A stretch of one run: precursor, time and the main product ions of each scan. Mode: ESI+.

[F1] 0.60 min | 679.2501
strong (>30%): 337.106 365.139
medium (5-30%): 136.079 209.224 220.969 267.056 321.885 338.110 365.094 366.143 416.055 497.879 498.610 516.512 545.093 603.073 624.208 625.940
weak (<5%): 265.082 315.998 341.126 363.145 408.769 418.019 501.017 594.040 596.610 620.167

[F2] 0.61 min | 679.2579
strong (>30%): 337.104 365.135 366.142
medium (5-30%): 203.059 251.996 338.110 350.085 373.893 424.046 456.041 512.189 547.367 574.945
weak (<5%): 280.003 302.920 319.053 365.063 365.735 367.954 422.807 427.950 462.981 479.839 506.947 529.843 540.899 560.941 609.011

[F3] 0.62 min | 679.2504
strong (>30%): 337.109 365.135
medium (5-30%): 243.094 301.053 338.100 339.116 366.135
weak (<5%): 270.096 279.887 292.031 320.353 327.342 337.076 348.152 359.187 364.144 377.021 393.942 417.124 423.118 454.816 463.353 473.275 474.524 507.576 565.812 664.532 668.170

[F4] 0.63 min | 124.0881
strong (>30%): 124.087
medium (5-30%): 82.065 97.009

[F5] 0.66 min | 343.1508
strong (>30%): 163.075
medium (5-30%): 105.034 107.038 164.078 228.009 256.974 301.923 329.058 333.252
weak (<5%): 154.943 196.992 201.016 209.072 237.127 294.979 341.260

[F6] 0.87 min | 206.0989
strong (>30%): 188.071
medium (5-30%): 115.053 118.065 132.073 144.004 144.080 146.057 155.065 159.092 170.062 181.956 182.997 189.070 194.133
weak (<5%): 101.060 105.028 114.965 133.078 140.068 143.075 160.089 160.991 164.056 165.113 169.049 177.017 186.943 188.033

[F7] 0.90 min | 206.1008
strong (>30%): 146.060 188.070
medium (5-30%): 118.064 132.081 144.078 159.092 170.066 189.072
weak (<5%): 105.031 142.064 143.075 143.996 145.079 147.063 151.046 160.077 160.949 203.066 206.103

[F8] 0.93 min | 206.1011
strong (>30%): 146.060 188.070
medium (5-30%): 105.034 118.065 143.073 144.080 159.091 189.074
weak (<5%): 117.055 132.081 142.065 147.064 170.060

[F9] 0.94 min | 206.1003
strong (>30%): 146.060 188.070
medium (5-30%): 118.065 132.082 144.080 159.092 189.074
weak (<5%): 115.056 142.065 143.074 170.055 206.096

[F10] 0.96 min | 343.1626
strong (>30%): 163.075
medium (5-30%): 95.044 105.033 164.079 189.009 197.006 221.091 235.001 237.033 277.225 283.103 284.999 326.887
weak (<5%): 128.984 275.134

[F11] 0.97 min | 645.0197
strong (>30%): 149.058 150.065 221.935 337.111 349.987 358.982 365.141 431.089 516.584 517.981 589.054 645.017
medium (5-30%): 288.927 289.100 329.199 329.975 335.075 406.066 407.020 429.022 460.862 469.151 472.685 472.850 512.855 572.989 598.261 622.017

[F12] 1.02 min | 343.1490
strong (>30%): 163.075
medium (5-30%): 85.027 105.034 136.077 164.079 164.984 178.998 249.020 281.030 327.203 341.242
weak (<5%): 145.044 156.110 163.051 226.071 231.041 245.105 257.002 261.107 281.118 287.977 294.002 313.202 323.218 327.044 327.068 332.225

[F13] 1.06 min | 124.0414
strong (>30%): 95.048 107.083 114.963 121.015 124.040

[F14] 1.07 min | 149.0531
strong (>30%): 105.034
medium (5-30%): 102.089 106.034 122.965 123.003 130.089 131.992 132.006 146.028 147.028

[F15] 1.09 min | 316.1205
strong (>30%): 149.059
medium (5-30%): 105.032 150.064

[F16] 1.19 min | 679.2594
strong (>30%): 337.102 365.135
medium (5-30%): 135.003 196.002 320.845 329.957 338.107 350.150 364.179 365.067 365.887 366.111 366.138 392.077 403.067 433.861 443.058 451.925 454.988 493.042 516.965 520.681 549.996 583.119 598.964 600.845 622.032 639.056

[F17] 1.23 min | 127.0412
strong (>30%): 127.039
medium (5-30%): 82.062 83.048 84.960 88.098 108.041 109.029 118.964
weak (<5%): 102.970

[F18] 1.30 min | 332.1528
strong (>30%): 149.060
medium (5-30%): 105.034 150.064
weak (<5%): 123.055 203.008 208.128 238.207 244.064 267.072 279.987

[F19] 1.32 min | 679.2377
strong (>30%): 337.103 365.134
medium (5-30%): 113.057 185.039 253.039 267.052 277.186 338.108 366.104 366.139 366.910 465.905 512.428 533.917 544.867 559.533 587.099 622.036 677.208
weak (<5%): 223.027 229.891 314.094 329.013 365.089 410.993 523.893 599.816 629.809

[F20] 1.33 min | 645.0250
strong (>30%): 149.995 238.001 270.009 337.106 360.945 362.007 534.046 547.114 642.184 645.019
medium (5-30%): 224.863 264.937 385.408 386.102 458.488 505.158 526.473 567.861

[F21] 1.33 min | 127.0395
strong (>30%): 127.039
medium (5-30%): 84.959 102.968

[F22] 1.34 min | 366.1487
strong (>30%): 127.039 175.132 207.052 251.021 255.012 260.231 262.725 264.850 326.870 335.896 337.212 347.189 364.145

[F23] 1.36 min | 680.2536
strong (>30%): 337.102 365.136
medium (5-30%): 226.944 243.106 338.110 351.038 365.085 366.140 367.139 368.954 387.863 398.038 412.306 525.792 547.847 615.323
weak (<5%): 225.952 275.879 366.107 406.947 407.895 435.043 470.746 510.200 582.980 583.996 629.472 637.103

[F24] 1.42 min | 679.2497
strong (>30%): 337.105 365.136 366.138
medium (5-30%): 163.073 228.893 235.971 284.100 300.791 318.979 338.108 344.042 351.246 364.776 367.138 392.464 427.100 448.115 454.082 478.878 501.968 543.875 558.109 570.497 577.974 630.980
weak (<5%): 339.114 339.219 446.821

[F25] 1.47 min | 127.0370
strong (>30%): 84.959 127.039
medium (5-30%): 84.044 107.022 108.044
weak (<5%): 85.075 88.950 112.976

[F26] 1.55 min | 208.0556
strong (>30%): 162.056
medium (5-30%): 78.041 84.959 105.031 125.985 136.124 146.059 148.051 149.059 151.113 170.031 173.013 179.028 181.963 186.970 190.050 191.059 195.118 196.090 204.068 208.060

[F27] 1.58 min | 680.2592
strong (>30%): 337.104 365.137
medium (5-30%): 214.005 338.103 366.134 367.138 419.860 442.020 527.101 606.520
weak (<5%): 174.878 258.949 264.913 271.017 307.902 321.998 336.189 349.003 365.097 365.389 417.091 427.127 431.935 502.972 506.454 530.981 532.756 618.307

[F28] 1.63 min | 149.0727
strong (>30%): 105.033
medium (5-30%): 106.040 118.059 130.008 131.001 132.008 138.002

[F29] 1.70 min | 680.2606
strong (>30%): 337.103 365.138
medium (5-30%): 75.046 86.062 174.059 338.123 363.242 365.207 366.142 367.123 377.858 381.103 401.089 426.931 428.163 429.024 480.668 495.454 503.025 536.470 565.022 622.031 627.603
weak (<5%): 314.899 372.785 389.941 411.946 516.799

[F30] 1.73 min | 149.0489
strong (>30%): 105.033
medium (5-30%): 106.992 130.010 146.026
weak (<5%): 99.003

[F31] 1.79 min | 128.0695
strong (>30%): 105.070 109.028 128.070

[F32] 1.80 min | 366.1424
strong (>30%): 366.138
medium (5-30%): 159.096 205.007 205.108 219.114 219.140 246.890 250.885 279.011 333.878 336.200 339.227 361.233

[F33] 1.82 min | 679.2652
strong (>30%): 337.108 365.136
medium (5-30%): 132.157 186.076 243.097 244.102 302.966 337.043 338.125 344.172 365.075 366.137 372.117 387.024 421.062 447.046 503.946 524.592 528.490 562.420 574.821 609.856 612.994 617.157 622.016 632.122 634.852
weak (<5%): 306.917

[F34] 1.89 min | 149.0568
strong (>30%): 149.060
medium (5-30%): 105.034
weak (<5%): 77.038 97.992 106.028 130.005 130.088 132.007 134.041 138.034 139.985

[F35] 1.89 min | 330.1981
strong (>30%): 149.060
medium (5-30%): 86.096 156.076 183.149 211.143 225.127 315.121
weak (<5%): 110.073 149.026 150.061 155.153 165.047 169.129 188.061 191.027 196.104 212.148 232.089 238.042 253.106 256.153 265.125 284.069 286.067 287.068 312.160 312.182 314.124

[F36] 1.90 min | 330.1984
strong (>30%): 149.060
medium (5-30%): 86.096 156.079 183.150 215.139 274.148 330.200
weak (<5%): 110.070 120.079 129.103 150.065 183.113 195.116 211.113 211.142 212.152 225.130 285.066 295.185 311.135 312.091 312.190

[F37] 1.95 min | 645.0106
strong (>30%): 149.060 337.104
medium (5-30%): 140.034 149.037 183.145 294.897 306.847 314.890 315.100 318.019 345.037 368.182 409.033 415.090 437.873 450.906 465.196 466.414 467.114 487.316 538.482 571.494 582.139 596.720 622.016 637.101 641.502 643.266

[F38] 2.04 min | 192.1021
strong (>30%): 192.100
medium (5-30%): 149.084 167.971
weak (<5%): 75.044 90.900 93.068 99.042 102.064 134.062 135.046 149.021 149.968 150.056 150.090 152.097 169.217 175.146

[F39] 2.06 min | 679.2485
strong (>30%): 337.103 365.134
medium (5-30%): 75.042 121.030 169.137 206.927 261.967 337.060 338.104 339.104 346.963 366.141 367.899 400.844 425.390 524.961 555.050 572.472 590.959 595.955 607.189
weak (<5%): 391.082 467.839 497.071 562.859 566.977 610.304 617.888

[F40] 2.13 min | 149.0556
strong (>30%): 105.033
medium (5-30%): 78.998 95.049 120.957 123.022 132.000 136.021 146.031
weak (<5%): 122.906

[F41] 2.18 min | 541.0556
strong (>30%): 156.010 271.033
medium (5-30%): 120.056 157.017 213.980 267.127 272.029 273.032 324.895 337.106 365.144 402.001 435.930 456.993 459.518 470.555 533.992
weak (<5%): 149.058 194.933 209.056 215.022 218.044 297.954 304.943 316.695 389.129 392.956 470.113

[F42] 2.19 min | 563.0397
strong (>30%): 293.015
medium (5-30%): 84.044 113.073 175.035 195.971 213.987 216.856 249.117 249.157 253.987 271.032 272.042 289.152 292.945 294.023 295.012 311.155 312.003 337.107 363.005 388.006 404.010 406.473 451.000 459.658 463.476 496.984 561.277

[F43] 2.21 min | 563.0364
strong (>30%): 293.012
medium (5-30%): 156.014 183.992 219.062 241.012 271.031 294.017 295.007 296.003 311.333 338.104 345.001 363.014 391.039 404.150 417.029 456.946 483.935 512.501
weak (<5%): 274.028 309.381 345.998 373.036 382.101 396.205 400.090 426.690 520.177

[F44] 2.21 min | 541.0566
strong (>30%): 156.012 271.031
medium (5-30%): 272.039 466.037
weak (<5%): 92.051 108.048 116.021 156.093 157.011 169.065 177.973 183.096 235.082 256.123 264.001 270.974 273.025 344.992 345.998 347.003 380.136 381.062 400.063 420.837 425.523 454.939 471.741 478.066

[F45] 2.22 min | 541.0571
strong (>30%): 156.010 271.031
medium (5-30%): 125.096 155.989 157.007 161.004 186.079 206.933 249.058 252.004 254.991 264.906 269.135 272.020 273.028 293.009 302.015 327.180 328.995 337.108 338.123 339.101 346.011 355.006 404.062 474.508 498.465 499.031

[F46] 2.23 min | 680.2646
strong (>30%): 337.103 365.138
medium (5-30%): 337.032 338.113 359.055 363.009 366.137 367.143 441.013 464.548 484.970 542.378 548.503
weak (<5%): 127.037 138.060 206.049 229.785 243.049 247.932 281.687 342.067 412.919 416.007 431.932 451.037 589.110 604.923 637.353

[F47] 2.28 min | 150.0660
strong (>30%): 105.033 106.038 150.063
medium (5-30%): 89.060 97.028 104.010 110.026 132.005 146.005

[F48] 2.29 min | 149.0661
strong (>30%): 105.033
medium (5-30%): 77.038 78.997 92.983 106.035 109.075 117.024 130.079 132.002 132.058 139.137 139.985

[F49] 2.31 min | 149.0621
strong (>30%): 149.059
medium (5-30%): 105.033
weak (<5%): 77.044 107.069 122.018 126.040 130.085 132.001

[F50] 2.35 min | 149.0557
strong (>30%): 149.059
medium (5-30%): 105.033
weak (<5%): 79.052 88.074 130.084 131.929

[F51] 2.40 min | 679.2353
strong (>30%): 337.105 365.136
medium (5-30%): 85.066 278.986 338.098 366.135 367.146 389.164 434.128 435.084 439.468 538.231 559.059
weak (<5%): 138.056 279.936 352.860 386.901 404.973 420.142 469.064 547.030 559.493 570.522 575.111 622.028 633.581 640.435 640.931

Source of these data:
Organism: Homo sapiens
MS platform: impact
Study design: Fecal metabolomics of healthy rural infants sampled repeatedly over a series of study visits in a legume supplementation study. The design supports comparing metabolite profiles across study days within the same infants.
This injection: time: day 0; method: C18 reverse phase, ESI positive, Maxis Impact HD; material: feces; extract: ethanol-water (9:1); clinical group: healthy
Title: Malawi Legume Study
Accession: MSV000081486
